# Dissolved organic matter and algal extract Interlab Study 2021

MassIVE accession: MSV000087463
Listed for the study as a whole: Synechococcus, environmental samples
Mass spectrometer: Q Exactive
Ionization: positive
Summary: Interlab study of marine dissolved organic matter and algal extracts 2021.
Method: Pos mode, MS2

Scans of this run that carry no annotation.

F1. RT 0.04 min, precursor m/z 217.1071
217.1068	79
199.0962	8
194.9437	6
174.0841	5
173.0808	75
156.0737	6
155.0702	100
147.0648	3
129.0547	34
127.0754	7
113.0601	3
111.0444	45
101.0601	16
89.0603	13
89.0240	4
87.0447	4
85.0655	5
83.0865	3
83.0498	20
55.0551	11

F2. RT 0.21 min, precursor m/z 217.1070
217.1069	64
199.0962	9
194.9436	5
174.0843	6
173.0809	75
156.0737	6
155.0702	100
147.0652	2
129.0547	33
127.0754	6
113.0602	3
112.0478	2
111.0444	48
101.0602	16
89.0603	14
89.0241	4
87.0447	4
85.0654	4
83.0863	2
83.0498	21
55.0551	12

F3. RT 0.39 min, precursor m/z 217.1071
217.1068	75
199.0964	8
194.9432	6
174.0840	5
173.0808	83
156.0737	6
155.0702	100
147.0651	3
129.0547	33
127.0754	6
113.0601	2
111.0444	46
101.0602	17
89.0603	13
89.0239	3
87.0447	4
85.0654	3
83.0862	3
83.0498	18
55.0551	10

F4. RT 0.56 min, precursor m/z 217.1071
217.1068	72
199.0962	8
194.9432	6
174.0842	6
173.0808	76
156.0738	7
155.0702	100
147.0649	3
129.0547	33
127.0754	7
113.0596	3
111.0444	47
101.0602	17
89.0603	14
89.0238	3
87.0447	3
85.0654	4
83.0862	2
83.0498	19
55.0551	11

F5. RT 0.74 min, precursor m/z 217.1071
217.1067	72
199.0962	7
194.9432	6
174.0844	5
173.0808	80
156.0733	5
155.0702	100
147.0652	3
130.0580	2
129.0547	32
127.0754	6
113.0601	2
111.0444	49
101.0601	17
89.0603	13
89.0240	3
87.0448	3
85.0655	4
83.0862	3
83.0498	17
67.0551	2
55.0551	9

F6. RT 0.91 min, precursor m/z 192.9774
192.9770	17
151.0352	3
148.0271	4
147.0309	6
146.0298	28
130.0167	14
129.0204	21
128.0194	100
123.0141	3
118.0352	8
110.0088	5
106.0044	2
105.0037	10
101.0255	3
100.0248	15
86.9931	4

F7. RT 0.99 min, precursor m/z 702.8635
520.9857	3
499.0067	2
452.9999	9
431.0206	4
430.9119	7
363.0327	27
362.9261	20
362.8674	3
294.9382	6
294.8770	2
227.9550	2
226.9742	3
226.9513	100
216.9217	2
164.9213	2
158.9640	42
90.9772	52
82.9458	2
80.9486	9

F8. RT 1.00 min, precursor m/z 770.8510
643.6086	3
520.9777	3
499.0015	3
452.9993	7
431.0180	3
430.9133	3
402.8258	3
390.7974	2
388.8634	3
363.0327	21
362.9256	7
336.7213	3
326.8265	3
317.9354	2
288.9234	3
278.8946	9
276.8794	3
272.9438	5
266.8493	3
264.9138	2
258.8167	3
256.8210	7
226.9514	26
218.9202	6
216.9228	30
208.8914	10
206.8936	12
198.8618	8
196.8652	3
181.8108	2
164.9206	5
158.9637	19
96.9223	9
90.9772	55
82.9455	29
80.9486	100

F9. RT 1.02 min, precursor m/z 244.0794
244.0791	57
230.0896	73
227.1022	7
226.0681	8
216.9365	2
209.0921	18
203.0525	29
199.1076	9
197.9912	9
197.0920	7
186.9122	4
186.0999	100
185.0929	2
184.0840	7
181.0972	2
179.9805	6
170.0816	3
168.0899	3
163.0867	3
158.0809	3
151.0864	6
150.0787	5
141.0479	3
137.0709	9
128.0193	2
100.0248	4
82.9456	7
80.9486	18
72.0815	3

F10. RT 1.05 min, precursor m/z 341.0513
341.0512	33
322.1512	3
281.0164	5
249.0044	21
230.9935	25
224.8763	3
222.8790	5
212.9826	4
201.0608	3
175.0459	2
164.9203	31
160.0972	3
149.0210	10
146.9725	2
146.0812	2
117.0546	7
116.0404	2
115.0369	100
80.9488	5

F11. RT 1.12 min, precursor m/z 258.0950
258.0932	9
244.1053	100
241.1181	5
226.0939	2
223.1076	17
217.0683	3
214.0944	3
213.0868	27
212.0789	12
211.1075	5
208.0844	4
199.1077	5
185.0919	14
184.0843	52
181.0969	3
170.0811	6
163.0865	3
151.0864	5
137.0708	2
104.1074	8

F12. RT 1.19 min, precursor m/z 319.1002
319.1005	100
301.1401	7
301.0867	5
287.1252	3
287.0752	4
245.1138	3
217.1194	3
187.0584	4
173.0430	2
138.0552	3
130.0867	3
129.0552	3
128.0708	7
127.0398	2
126.0557	3
121.0291	3
116.0712	2
112.0763	3
111.0442	5
110.0608	4
99.0449	4
98.0605	5
97.0293	4
93.0555	2
86.0974	4
85.0290	4
84.0817	2
84.0452	2
83.0498	5
80.0504	3
74.0610	4
72.0816	4
70.0662	3
69.0344	3
60.0455	3
58.0662	3

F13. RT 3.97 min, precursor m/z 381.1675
381.1672	100
364.1432	34
364.1055	18
363.1594	45
363.1138	38
349.1408	30
346.1325	15
345.1427	21
336.1475	14
336.1103	16
335.1190	27
334.1316	13
331.1302	21
318.1370	14
317.1077	20
299.0952	15
289.1104	15
284.1876	19
271.0993	17
257.0831	15
245.1177	14
201.0920	16
199.1126	16
187.0765	13
185.0973	13
157.1014	16
152.0716	13
151.0761	13
138.0557	15
124.0764	17
121.0658	16
120.0816	15
119.0866	18
109.0657	16
105.0706	40
83.0502	18

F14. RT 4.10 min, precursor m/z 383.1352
383.1348	74
366.1560	34
366.1149	57
365.1750	45
365.1321	100
364.1425	37
351.1210	41
348.1096	31
347.1153	46
338.1259	40
337.1375	32
320.1147	41
319.1191	57
305.1107	30
304.1192	29
301.1091	45
292.1209	32
277.1114	33
273.1130	39
259.0984	45
231.1038	37
227.1078	32
217.0878	30
215.1074	34
187.0764	36
177.0918	31
175.0761	29
173.0976	30
159.0815	30
143.0866	36
135.0814	32
124.0766	34
121.0658	35
97.0658	30
95.0501	34
69.0347	31

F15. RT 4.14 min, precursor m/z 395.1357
378.1616	33
378.1154	62
377.1712	60
377.1291	100
363.1196	42
360.1482	28
360.1097	34
359.1179	40
350.1273	28
349.1372	68
335.1217	28
332.1177	27
331.1227	43
317.1084	41
313.1089	33
303.1289	35
289.1119	32
287.1321	31
285.1150	30
272.0944	28
227.1076	29
215.0722	29
203.1073	29
201.0921	26
199.1128	35
189.0913	32
185.0969	34
173.0970	32
164.0710	27
136.0764	40
124.0764	32
120.0816	29
109.0657	31
86.0976	28
72.0820	28
69.0346	34

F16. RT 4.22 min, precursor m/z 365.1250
348.1464	62
348.1053	39
347.1614	100
347.1210	84
346.1332	33
334.1317	30
333.1456	65
333.1078	33
320.1146	28
319.1658	34
319.1252	52
305.1103	36
302.1041	64
301.1107	39
288.1265	28
273.1155	42
260.0944	33
259.0992	30
255.1037	31
241.0873	31
231.1014	38
213.0918	32
211.1131	31
201.0927	33
199.1130	33
189.0919	28
173.0968	30
171.1177	29
159.0811	34
145.1020	36
135.0813	28
121.0655	30
120.0816	28
109.0660	35
105.0706	28
83.0502	28

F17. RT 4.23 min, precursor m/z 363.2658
363.2670	100
346.1687	2
346.1296	4
345.1443	6
345.1056	2
331.1305	5
328.1212	2
319.2032	3
318.1378	3
317.1450	3
303.1338	3
300.1282	2
299.0960	2
285.1207	2
271.1360	2
271.1015	2
246.1864	2
243.1030	2
229.0875	2
201.0931	2
199.1125	2
183.1178	2
177.0919	2
173.0968	2
169.1021	2
145.1021	2
143.0862	2
124.1131	2
119.0865	2
105.0708	4
95.0867	2
95.0500	2
83.0503	2
70.0663	2
69.0348	2
67.0555	2

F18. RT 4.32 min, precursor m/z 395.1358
395.1380	99
378.1564	50
378.1204	53
377.1705	73
377.1286	100
363.1181	35
360.1088	35
359.1585	32
359.1162	46
349.1347	62
332.1144	40
331.1224	48
317.1066	35
313.1100	38
303.1284	39
289.1099	41
271.1346	31
271.0980	36
261.1140	33
257.1187	37
229.0876	36
227.1077	31
215.1072	42
213.0923	32
201.0921	35
185.0975	35
173.0971	40
161.0969	31
159.0812	34
136.0767	41
135.0809	34
109.0657	48
95.0501	42
86.0977	31
83.0500	35
72.0819	46

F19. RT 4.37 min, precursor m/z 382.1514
382.1459	97
365.1283	62
364.1407	100
363.1543	35
350.1273	32
347.1158	29
346.1303	32
337.1386	40
336.1445	42
332.1154	32
319.1195	56
318.1376	37
304.1189	36
301.1089	30
273.1130	36
259.0997	29
255.1023	32
245.1191	36
245.0819	29
243.1024	29
231.1033	29
217.0872	33
215.1075	32
189.0915	47
187.1130	33
173.0970	40
159.0813	34
147.0813	33
137.0603	35
121.0658	31
113.0608	29
109.0658	35
99.0451	32
95.0500	35
93.0710	31
83.0502	29

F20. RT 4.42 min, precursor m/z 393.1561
376.1450	44
375.1546	100
375.1136	48
361.1409	62
357.1411	31
348.1480	48
347.1581	48
347.1165	46
330.1382	30
329.1402	54
329.1064	39
315.1285	33
301.1477	30
301.1099	33
287.1323	38
269.1195	38
255.1039	45
243.1041	36
241.1239	42
239.1082	37
229.1236	34
211.1136	32
203.1083	30
161.0976	30
159.0814	31
157.1025	32
147.0817	35
136.0770	36
123.0817	36
120.0820	36
111.0453	38
109.0659	33
95.0505	41
86.0978	52
72.0820	43
69.0348	37

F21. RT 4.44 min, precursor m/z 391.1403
374.1635	44
374.1257	36
373.1789	43
373.1376	100
359.1241	37
356.1157	36
346.1329	38
345.1391	53
331.1252	40
327.1251	58
299.1314	41
285.1153	43
271.1348	35
267.1032	32
257.1195	31
239.1078	28
215.1074	28
211.1129	30
201.0924	37
173.0968	29
169.1017	31
163.0758	29
161.0973	34
149.0607	28
149.0241	64
135.0813	28
124.0765	28
119.0863	32
111.0452	39
109.0657	37
97.0656	31
95.0503	37
86.0974	36
83.0502	37
81.0709	28
69.0347	30

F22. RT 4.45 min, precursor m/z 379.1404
362.1629	39
362.1252	60
361.1822	49
361.1381	100
361.0924	57
347.1614	30
347.1241	53
344.1165	30
343.1223	33
334.1320	40
333.1405	60
315.1258	59
287.1312	43
269.1187	34
255.1032	44
245.1188	35
241.1242	35
229.0872	40
227.1058	49
225.1286	32
217.0882	32
215.1077	36
213.0924	33
201.0919	36
199.1127	38
183.1185	30
173.0969	36
171.0808	32
161.0966	32
157.1018	31
135.0813	31
121.0657	29
109.0657	37
107.0866	30
86.0975	36
83.0502	40

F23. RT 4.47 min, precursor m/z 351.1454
334.1312	93
333.1437	91
333.1033	36
319.1307	100
315.1262	38
306.1370	47
305.1460	53
305.1065	35
292.1201	35
291.1353	42
288.1252	31
287.1310	41
274.1096	36
273.1170	42
259.0999	44
246.1135	35
245.1174	46
227.1074	35
213.0924	30
201.0920	32
199.1131	33
187.1126	31
185.0972	32
175.1131	32
173.0971	32
171.1180	30
164.0714	52
159.0815	32
152.0715	32
145.1021	29
124.0766	36
120.0817	38
109.0657	35
107.0865	30
93.0709	33
86.0976	43

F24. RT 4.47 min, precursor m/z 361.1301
344.1196	39
343.1686	58
343.1239	100
329.1502	31
325.1445	33
315.1657	31
315.1272	69
297.1142	48
273.1155	47
255.1039	56
253.1233	41
241.1225	36
241.0877	30
227.1089	42
213.0924	39
199.1132	41
197.0966	36
187.1106	43
175.0761	35
161.0973	31
146.1183	31
144.0664	39
143.0861	35
135.0815	32
133.1018	31
125.0604	32
111.0451	38
107.0866	36
105.0706	38
97.0656	41
95.0866	31
95.0502	37
93.0710	31
86.0976	42
83.0502	39
81.0708	32

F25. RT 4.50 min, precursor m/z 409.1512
409.1507	100
392.1325	47
391.1486	76
377.1353	32
374.1258	23
373.1350	29
363.1109	26
359.1246	24
350.1253	23
349.1375	24
346.1310	25
345.1376	39
345.0988	23
331.1245	38
327.1247	29
299.1296	22
285.1140	28
271.0987	23
267.1030	21
257.1194	26
243.1022	28
227.1074	23
213.0921	25
199.1123	22
185.0974	27
173.0970	26
157.1022	27
137.0607	21
135.0812	24
121.0658	25
120.0816	21
111.0448	29
109.0657	24
95.0500	25
86.0974	34
83.0501	27

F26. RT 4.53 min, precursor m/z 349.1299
332.1509	77
332.1136	56
331.1654	97
331.1257	100
317.1511	72
317.1134	56
304.1570	42
304.1213	61
303.1280	79
289.1522	58
289.1194	56
286.1102	43
285.1152	47
275.1341	36
261.1139	43
258.1153	36
257.1196	59
243.0999	57
229.1211	44
229.0868	36
215.1071	47
213.1281	36
201.0925	39
197.0970	45
187.1128	43
173.0971	51
171.1175	37
169.0871	55
159.0813	39
157.1018	56
145.1018	35
131.0863	37
120.0817	77
119.0862	38
109.0657	58
86.0974	62

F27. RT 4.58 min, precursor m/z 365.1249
348.1487	78
348.1073	57
347.1621	85
347.1183	100
334.1320	44
333.1460	62
333.1088	54
320.1165	41
319.1212	83
301.1110	60
288.1245	40
287.0954	45
273.1149	66
259.0983	46
255.1035	42
231.1012	49
229.1217	48
227.1062	56
215.1070	49
213.0921	47
203.1080	47
201.0920	54
199.1130	41
199.0765	42
185.0974	42
173.0976	49
171.1178	42
161.0970	48
159.1174	44
159.0816	42
157.1022	63
133.1022	46
120.0817	45
109.0656	53
97.0658	46
83.0503	41

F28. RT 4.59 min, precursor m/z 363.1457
346.1721	38
346.1299	56
345.1830	32
345.1423	100
345.1025	42
331.1293	75
318.1374	35
317.1428	74
317.1049	32
303.1304	52
303.0924	31
300.1255	34
299.1317	51
287.1406	41
285.1154	31
271.1347	43
257.1158	38
243.1010	39
229.1228	41
227.1080	39
215.1076	44
211.1124	37
203.1081	31
201.0930	39
187.1127	32
183.1181	31
173.0968	41
163.0762	32
159.0814	31
157.1018	39
143.1189	32
121.0660	31
119.0868	34
109.0658	32
107.0866	39
83.0502	34

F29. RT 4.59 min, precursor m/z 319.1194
302.1412	46
302.1035	47
301.1529	62
301.1155	66
287.1413	100
274.1124	40
273.1530	39
273.1169	73
259.1040	45
255.1407	36
255.1040	33
245.1170	41
231.1040	39
227.1075	58
213.1299	34
213.0905	54
201.0912	42
199.1122	48
185.0969	52
173.0969	45
163.0764	34
161.0977	35
159.1175	47
159.0808	45
157.1021	46
145.1022	45
143.0865	44
131.0869	34
119.0865	50
109.0658	45
107.0868	38
95.0505	33
93.0712	38
91.0550	40
83.0501	44
81.0708	41

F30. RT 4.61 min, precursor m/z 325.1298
308.1502	35
308.1145	100
307.1271	59
306.1355	31
293.1468	36
293.1142	33
292.1429	75
280.1554	65
280.1197	49
262.1100	47
261.1134	43
248.1293	40
248.0938	33
247.0977	37
219.1012	47
215.1084	36
203.1075	59
189.0917	31
181.1063	39
177.0918	34
175.1124	76
173.0965	39
163.0765	37
161.0968	38
145.1021	34
135.0810	30
133.1021	35
131.0861	30
124.0766	36
121.0846	60
120.0819	76
119.0864	55
95.0866	60
89.0606	50
74.0247	43
59.0503	59

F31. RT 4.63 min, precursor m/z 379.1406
362.1626	41
362.1213	51
361.1765	32
361.1362	100
360.1479	37
348.1482	38
347.1632	33
347.1243	75
343.1224	31
334.1343	34
333.1396	68
319.1269	32
315.1280	59
301.1107	51
287.1313	40
280.2291	31
273.1156	51
255.1018	52
241.1245	32
231.1036	30
227.1086	43
211.1135	30
199.1131	31
187.1134	37
187.0771	30
185.0981	30
173.0976	30
135.0820	34
133.1022	33
131.0869	34
121.0661	32
109.0660	48
107.0868	35
99.0453	30
95.0504	36
93.0713	37

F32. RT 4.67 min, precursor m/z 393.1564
376.1409	51
375.1529	91
375.0654	100
361.1391	43
357.1383	30
348.1476	29
347.1557	38
347.1158	36
329.1408	63
319.1214	28
315.1287	33
301.1474	28
301.1102	44
287.1308	34
269.1185	48
255.1035	37
241.1235	32
229.1239	30
227.1083	35
213.0919	40
199.1128	40
197.0975	33
189.0924	31
185.0968	28
175.0759	30
157.1018	31
149.0974	29
136.0762	27
135.0812	29
133.1022	30
123.0814	27
95.0864	30
93.0709	39
86.0974	40
83.0502	48
81.0709	28

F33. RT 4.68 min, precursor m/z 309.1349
292.1202	100
291.1294	54
290.1400	31
277.1191	43
264.1239	50
263.1260	31
263.0933	28
250.1093	28
248.1285	29
246.1144	38
245.1172	37
232.0979	34
220.1339	29
217.1222	33
217.0856	42
204.1032	32
203.1064	44
189.0913	32
180.1026	38
175.0754	33
173.0970	29
161.0969	44
157.1020	29
147.0807	34
145.1018	29
138.0920	28
135.0812	32
133.1019	34
131.0863	27
124.0766	38
123.0813	31
120.0815	39
119.0861	36
109.0655	37
107.0864	36
81.0709	29

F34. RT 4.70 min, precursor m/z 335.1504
318.2056	62
318.1359	62
318.0992	46
317.1461	100
317.1091	46
303.1349	92
299.1303	31
290.1412	39
290.1050	33
289.1474	52
289.1117	68
275.1370	44
275.0981	32
272.1313	32
271.1313	40
271.0975	43
243.1364	36
243.1038	39
229.1216	49
229.0856	40
215.1065	46
201.0907	58
185.0970	35
173.0968	37
171.1173	41
159.1177	33
157.1017	47
147.0810	35
145.1017	47
143.0863	33
135.0813	35
119.0860	41
109.0658	41
107.0862	35
105.0707	32
93.0708	34

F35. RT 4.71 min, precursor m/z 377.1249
377.1288	97
360.1465	71
359.1584	100
359.1122	55
345.1464	49
332.1534	43
331.1607	52
331.1201	68
317.1479	51
314.1429	45
313.1452	72
313.1142	56
285.1154	51
271.1351	38
271.0989	38
257.1185	43
229.0873	47
227.1081	54
225.1285	43
199.1127	43
197.0972	43
185.0968	36
171.1175	46
159.0811	35
157.1022	37
149.0968	41
135.0811	45
119.0864	42
111.0451	39
109.0655	66
107.0866	47
105.0710	35
93.0708	35
86.0977	52
83.0502	42
70.0662	40

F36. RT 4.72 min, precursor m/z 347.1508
332.1521	69
332.1155	51
331.1656	88
331.1240	75
317.1519	100
317.1150	59
304.1929	65
304.1209	43
303.1284	69
289.1161	41
285.1502	34
285.1136	57
280.1124	46
275.1369	49
257.1195	54
229.1240	39
215.1079	48
202.0867	81
201.0920	37
199.1129	42
197.0973	39
187.1129	47
187.0760	35
185.0974	35
173.0969	35
169.0868	38
161.0970	37
160.0765	57
157.1021	45
145.1018	35
135.0814	36
123.0811	40
119.0863	41
105.0711	34
83.0503	41
69.0347	37

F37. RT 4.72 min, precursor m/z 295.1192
278.1403	100
278.1045	74
277.1122	41
276.1254	40
264.1246	88
263.1057	47
250.1443	41
250.1086	47
249.1097	54
246.1133	76
235.0983	39
231.1019	61
218.1176	54
217.0845	38
207.1008	41
206.1175	41
204.1026	42
203.1072	66
190.1233	44
190.0860	40
189.0912	68
175.0757	49
161.0968	77
147.0809	49
145.1021	47
135.0814	40
133.1018	43
124.0767	49
123.0813	40
121.1019	39
119.0863	51
109.0658	42
103.0399	52
95.0502	46
87.0452	40
59.0503	43

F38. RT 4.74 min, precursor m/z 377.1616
360.1458	72
359.1623	100
359.1126	90
345.1455	61
332.1540	54
331.1605	60
331.1208	79
317.1449	56
313.1459	65
313.1098	47
285.1135	73
271.1347	42
271.0959	58
257.1193	46
241.1234	44
215.1078	41
211.1121	43
199.1122	59
197.0972	53
173.0970	52
171.1177	48
161.0966	43
159.0811	49
157.1015	42
147.0816	55
135.0813	46
120.0815	51
109.0656	44
107.0865	47
105.0708	44
99.0450	41
93.0708	48
86.0976	83
83.0502	56
72.0819	46
70.0662	61

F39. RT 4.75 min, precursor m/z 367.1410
350.1615	40
350.1273	36
349.1352	100
348.1461	37
335.1231	83
331.1197	54
322.1318	43
321.1367	66
317.1120	35
307.1243	40
303.1252	75
289.1111	40
285.1140	50
261.1142	47
259.1333	48
257.1186	39
243.1033	53
229.1235	35
229.0858	48
215.1076	60
215.0714	34
201.0922	45
189.0919	45
187.1127	46
185.0968	38
175.0763	34
173.0971	56
171.1176	34
159.0811	37
149.0969	35
145.1018	42
135.0810	40
119.0862	42
109.0657	50
95.0502	40
83.0501	50

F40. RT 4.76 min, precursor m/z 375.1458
358.1679	78
357.1783	47
357.1379	100
343.1297	53
329.1431	96
315.1266	60
311.1298	47
283.1349	46
269.1189	54
255.1037	43
241.1244	42
241.0861	41
227.1066	60
215.1079	44
213.0920	41
173.0967	45
169.1018	41
161.0966	41
145.1020	44
133.1018	44
125.0604	42
121.0655	47
119.0863	55
109.0655	47
107.0865	63
105.0709	55
99.0450	49
97.0657	40
95.0501	54
93.0709	58
86.0973	69
83.0501	56
81.0709	56
70.0662	76
69.0710	45
69.0346	41
